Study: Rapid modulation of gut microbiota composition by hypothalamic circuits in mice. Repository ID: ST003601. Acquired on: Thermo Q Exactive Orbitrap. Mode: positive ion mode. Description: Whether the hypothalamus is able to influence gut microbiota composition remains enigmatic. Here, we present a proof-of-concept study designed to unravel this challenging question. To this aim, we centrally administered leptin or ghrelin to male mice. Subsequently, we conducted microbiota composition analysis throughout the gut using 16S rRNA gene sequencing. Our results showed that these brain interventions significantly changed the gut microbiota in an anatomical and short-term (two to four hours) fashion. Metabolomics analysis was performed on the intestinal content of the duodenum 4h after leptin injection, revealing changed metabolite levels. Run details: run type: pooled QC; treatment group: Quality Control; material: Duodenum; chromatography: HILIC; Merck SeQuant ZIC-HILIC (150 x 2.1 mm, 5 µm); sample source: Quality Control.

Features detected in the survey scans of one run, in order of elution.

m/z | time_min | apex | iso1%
122.0712 | 4.91 | 3.3e4 | -
667.3403 | 4.91 | 3.1e4 | -
153.0657 | 4.91 | 2.9e4 | -
202.1298 | 4.91 | 2.7e4 | -
215.1389 | 4.91 | 2.6e4 | -
358.3311 | 4.96 | 1.2e6 | 21
310.1644 | 4.96 | 6.4e5 | 15
180.1018 | 4.96 | 6.1e5 | 10
259.2013 | 4.96 | 1.5e5 | -
120.0807 | 4.96 | 1.4e5 | -
176.1644 | 4.96 | 6.5e4 | -
95.0634 | 4.96 | 5.2e4 | -
158.1539 | 4.96 | 4.8e4 | -
892.4360 | 4.96 | 4.5e4 | -
405.1974 | 4.96 | 4.2e4 | -
269.1492 | 4.96 | 4.1e4 | -
744.5512 | 4.96 | 3.4e4 | -
208.1331 | 4.96 | 2.9e4 | -
230.2113 | 4.96 | 2.8e4 | -
112.0757 | 4.96 | 2.7e4 | -
432.3830 | 5.02 | 1.3e5 | -
240.1955 | 5.02 | 8.8e4 | -
81.0480 | 5.02 | 8.7e4 | -
208.0637 | 5.02 | 8.1e4 | -
86.0235 | 5.02 | 5.0e4 | -
222.1122 | 5.02 | 4.4e4 | -
105.9534 | 5.02 | 4.1e4 | -
132.0113 | 5.02 | 2.7e4 | -
372.2853 | 5.02 | 2.5e4 | -
482.4202 | 5.07 | 3.3e5 | -
83.0804 | 5.07 | 2.9e5 | -
484.4359 | 5.07 | 2.8e5 | -
113.0345 | 5.07 | 2.5e5 | -
156.1382 | 5.07 | 2.2e5 | -
293.1128 | 5.07 | 1.6e5 | -
136.1120 | 5.07 | 1.5e5 | -
333.2170 | 5.07 | 1.3e5 | -
174.1851 | 5.07 | 1.1e5 | -
140.1069 | 5.07 | 4.8e4 | -
192.1382 | 5.07 | 4.2e4 | -
154.1225 | 5.07 | 3.5e4 | -
456.4051 | 5.13 | 1.1e6 | 31
194.1538 | 5.13 | 4.6e5 | -
245.0765 | 5.13 | 3.9e5 | -
472.3418 | 5.13 | 3.1e5 | -
777.3944 | 5.13 | 2.1e5 | 47
474.3578 | 5.13 | 1.7e5 | -
144.1382 | 5.13 | 7.5e4 | -
154.0246 | 5.13 | 7.2e4 | -
205.0969 | 5.13 | 6.7e4 | -
541.1958 | 5.13 | 6.6e4 | -
170.0671 | 5.13 | 3.9e4 | -
223.1439 | 5.13 | 3.8e4 | -
258.1445 | 5.13 | 3.7e4 | -
126.1276 | 5.13 | 3.0e4 | -
450.3582 | 5.18 | 1.0e6 | 32
342.2633 | 5.18 | 9.6e5 | 22
446.3258 | 5.18 | 8.2e5 | 28
214.1799 | 5.18 | 6.6e5 | 13
685.3580 | 5.18 | 5.7e5 | 37
138.0913 | 5.18 | 5.3e5 | 7
166.1225 | 5.18 | 4.5e5 | -
414.3211 | 5.18 | 4.4e5 | -
668.3317 | 5.18 | 2.8e5 | 33
180.1381 | 5.18 | 2.5e5 | -
316.2112 | 5.18 | 2.4e5 | -
139.0613 | 5.18 | 2.1e5 | -
176.1181 | 5.18 | 2.1e5 | -
440.3725 | 5.18 | 2.1e5 | -
154.0376 | 5.18 | 1.9e5 | -
243.1700 | 5.18 | 1.7e5 | -
257.1128 | 5.18 | 1.3e5 | -
110.0348 | 5.18 | 9.5e4 | -
92.0022 | 5.18 | 8.4e4 | -
236.1642 | 5.18 | 8.3e4 | -
300.3257 | 5.18 | 4.9e4 | -
89.0426 | 5.18 | 4.1e4 | -
208.1695 | 5.18 | 3.9e4 | -
170.0964 | 5.18 | 3.9e4 | -
167.0895 | 5.18 | 3.5e4 | -
182.1386 | 5.18 | 2.6e4 | -
102.0913 | 5.24 | 7.9e5 | -
84.0573 | 5.24 | 6.6e5 | -
85.0272 | 5.24 | 4.5e5 | -
412.3418 | 5.24 | 3.9e5 | 30
146.1538 | 5.24 | 2.5e5 | -
190.1072 | 5.24 | 2.1e5 | -
114.0913 | 5.24 | 1.9e5 | -
85.0256 | 5.24 | 1.4e5 | -
434.2033 | 5.24 | 8.9e4 | -
306.2787 | 5.24 | 3.9e4 | -
519.1126 | 5.24 | 3.7e4 | -
138.0662 | 5.24 | 3.1e4 | -
186.1487 | 5.24 | 3.0e4 | -
95.0851 | 5.24 | 2.6e4 | -
286.3100 | 5.29 | 5.6e5 | 20
83.0579 | 5.29 | 5.1e5 | -
185.1071 | 5.29 | 4.0e5 | -
410.2893 | 5.29 | 3.6e5 | 30
420.3099 | 5.29 | 2.3e5 | -
277.1543 | 5.29 | 1.8e5 | -
100.0839 | 5.29 | 1.8e5 | -
60.0810 | 5.29 | 1.5e5 | -
85.0241 | 5.29 | 7.2e4 | -
164.1070 | 5.29 | 6.8e4 | -
412.3056 | 5.29 | 6.6e4 | -
60.0794 | 5.29 | 5.6e4 | -
284.2945 | 5.29 | 5.6e4 | -
163.1228 | 5.29 | 5.2e4 | -
264.1261 | 5.29 | 5.2e4 | -
175.0712 | 5.29 | 3.9e4 | -
196.1695 | 5.35 | 5.3e5 | 10
85.0275 | 5.35 | 4.3e5 | -
83.0403 | 5.35 | 2.7e5 | -
384.3116 | 5.35 | 2.0e5 | -
210.1235 | 5.35 | 1.1e5 | -
239.1174 | 5.35 | 8.6e4 | -
106.0525 | 5.35 | 7.3e4 | -
69.0692 | 5.35 | 3.6e4 | -
124.1121 | 5.40 | 2.9e5 | -
392.2793 | 5.40 | 2.8e5 | 26
278.1417 | 5.40 | 5.4e4 | -
272.2943 | 5.40 | 5.0e4 | -
149.1073 | 5.40 | 4.0e4 | -
155.0814 | 5.40 | 3.1e4 | -
200.1644 | 5.45 | 1.0e6 | 12
180.1018 | 5.45 | 7.5e5 | 10
102.0913 | 5.45 | 6.9e5 | -
60.0446 | 5.45 | 4.3e5 | -
470.3469 | 5.45 | 3.7e5 | 30
156.0589 | 5.45 | 1.7e5 | -
358.2694 | 5.45 | 6.6e4 | -
128.1433 | 5.45 | 6.3e4 | -
125.1072 | 5.45 | 6.2e4 | -
91.0947 | 5.45 | 3.4e4 | -
441.3394 | 5.45 | 3.2e4 | -
277.2008 | 5.45 | 2.9e4 | -
202.1801 | 5.45 | 2.8e4 | -
163.0614 | 5.45 | 2.6e4 | -
131.0814 | 5.45 | 2.6e4 | -
126.0203 | 5.45 | 2.6e4 | -
83.0577 | 5.51 | 5.0e5 | -
170.1175 | 5.51 | 3.8e5 | 6
240.1955 | 5.51 | 3.5e5 | -
356.2791 | 5.51 | 3.0e5 | 25
358.2946 | 5.51 | 3.0e5 | 25
149.0460 | 5.51 | 1.7e5 | -
224.1279 | 5.51 | 1.3e5 | -
159.1239 | 5.51 | 1.1e5 | -
222.1851 | 5.51 | 1.0e5 | -
384.2741 | 5.51 | 7.2e4 | -
430.3160 | 5.51 | 4.7e4 | -
229.1544 | 5.51 | 4.6e4 | -
570.3231 | 5.51 | 2.8e4 | -
533.3586 | 5.56 | 1.7e5 | -
444.3319 | 5.56 | 1.6e5 | -
226.1800 | 5.56 | 3.7e4 | -
354.2634 | 5.56 | 3.2e4 | -
210.1487 | 5.56 | 2.9e4 | -
188.1280 | 5.56 | 2.8e4 | -
245.1856 | 5.62 | 4.6e5 | -
162.1024 | 5.62 | 3.0e5 | -
154.1225 | 5.62 | 2.2e5 | -
366.2636 | 5.62 | 1.9e5 | 31
87.0439 | 5.62 | 1.5e5 | -
442.3160 | 5.62 | 1.1e5 | -
204.1131 | 5.62 | 1.0e5 | -
214.1800 | 5.62 | 7.2e4 | -
137.1073 | 5.62 | 6.4e4 | -
472.2766 | 5.62 | 5.9e4 | -
81.0256 | 5.62 | 4.5e4 | -
342.2634 | 5.67 | 7.4e5 | 18
498.3242 | 5.67 | 4.4e5 | 36
151.0946 | 5.67 | 1.6e5 | -
147.1147 | 5.67 | 9.8e4 | -
142.1227 | 5.67 | 8.1e4 | -
515.3514 | 5.67 | 3.2e4 | -
209.1284 | 5.67 | 2.8e4 | -
100.0756 | 5.73 | 1.1e6 | -
480.2771 | 5.73 | 1.1e6 | 28
498.2880 | 5.73 | 8.2e5 | 32
83.0808 | 5.73 | 2.5e5 | -
462.2662 | 5.73 | 1.2e5 | 45
382.2583 | 5.73 | 9.9e4 | -
196.1331 | 5.73 | 8.7e4 | -
139.1117 | 5.73 | 8.4e4 | -
133.3296 | 5.73 | 8.3e4 | -
271.0919 | 5.73 | 5.8e4 | -
357.2126 | 5.73 | 4.4e4 | -
158.1176 | 5.73 | 4.2e4 | -
533.6569 | 5.73 | 3.1e4 | -
126.0210 | 5.73 | 2.9e4 | -
190.0497 | 5.78 | 1.7e5 | -
83.0392 | 5.78 | 1.0e5 | -
438.3207 | 5.78 | 9.8e4 | -
228.1592 | 5.78 | 8.5e4 | -
277.1576 | 5.78 | 6.7e4 | -
330.2633 | 5.78 | 5.1e4 | -
95.0572 | 5.78 | 4.4e4 | -
842.6244 | 5.78 | 4.0e4 | -
